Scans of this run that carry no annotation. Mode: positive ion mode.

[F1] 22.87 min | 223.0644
strong (>30%): 207.0286 81.0682
medium (5-30%): 149.0166 93.0363

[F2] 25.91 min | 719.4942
strong (>30%): 305.2881 304.2835 257.2635
medium (5-30%): 284.2599 256.2611 159.0587 122.0785 106.0878 88.0755
weak (<5%): 307.1355 61.0520 57.0630

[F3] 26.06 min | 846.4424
strong (>30%): 135.0790 119.0848
medium (5-30%): 432.3158 147.0670 129.0550 107.0847 71.0506
weak (<5%): 725.5317 431.1719 217.1540 217.1186 133.0600

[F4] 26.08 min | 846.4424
strong (>30%): 135.0801 119.0843
medium (5-30%): 184.0683 133.0618 120.1229 57.0346
weak (<5%): 281.1420 160.1162

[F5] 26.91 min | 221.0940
strong (>30%): 161.0963 73.0468
medium (5-30%): 205.0542 175.1063 111.0365
weak (<5%): 146.0717 137.0512 131.0889 105.0692 91.0508

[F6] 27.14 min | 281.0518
strong (>30%): 281.0508 265.0198
medium (5-30%): 266.2893 199.1698 149.0148 123.0770 93.0656 73.0510
weak (<5%): 248.9895 205.1412

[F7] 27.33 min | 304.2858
strong (>30%): 256.2627 212.2395 91.0555 74.0584 58.0633
medium (5-30%): 286.2625 286.0137 242.2394 88.0744 85.0982 68.0456
weak (<5%): 242.2879 128.0616 118.0839

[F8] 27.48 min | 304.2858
strong (>30%): 256.2624 118.0790
medium (5-30%): 248.0714 213.8298 91.0478 88.0734 86.0569 85.1029 58.0685 57.0676 55.0562

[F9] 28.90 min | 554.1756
strong (>30%): 281.0508 266.9957 223.0579 207.0311 73.0466
medium (5-30%): 355.0660 266.0095 265.0195 250.9640 221.0803 147.0689
weak (<5%): 341.0063 326.9621 297.9195 192.9718 178.9657 87.0395 59.0490

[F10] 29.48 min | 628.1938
strong (>30%): 281.0534 266.9974 207.0317 73.0471
medium (5-30%): 355.0691 341.0150 223.0591 147.0637 58.0220
weak (<5%): 371.0949 324.9957 265.0092 248.9805 149.0406

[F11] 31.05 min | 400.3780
strong (>30%): 311.2964
medium (5-30%): 95.0838 90.0872 85.0742 83.0826 71.0818
weak (<5%): 314.2943 312.0658

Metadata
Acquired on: 6530A Q-TOF LC/MS
This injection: run type: pooled QC
Title: Vibrio cholerae in planktonic and biofilm growth modes exposed to Ag nanoparticles
Tags: vibrio cholerae, silver nanoparticles, planktonic, biofilm
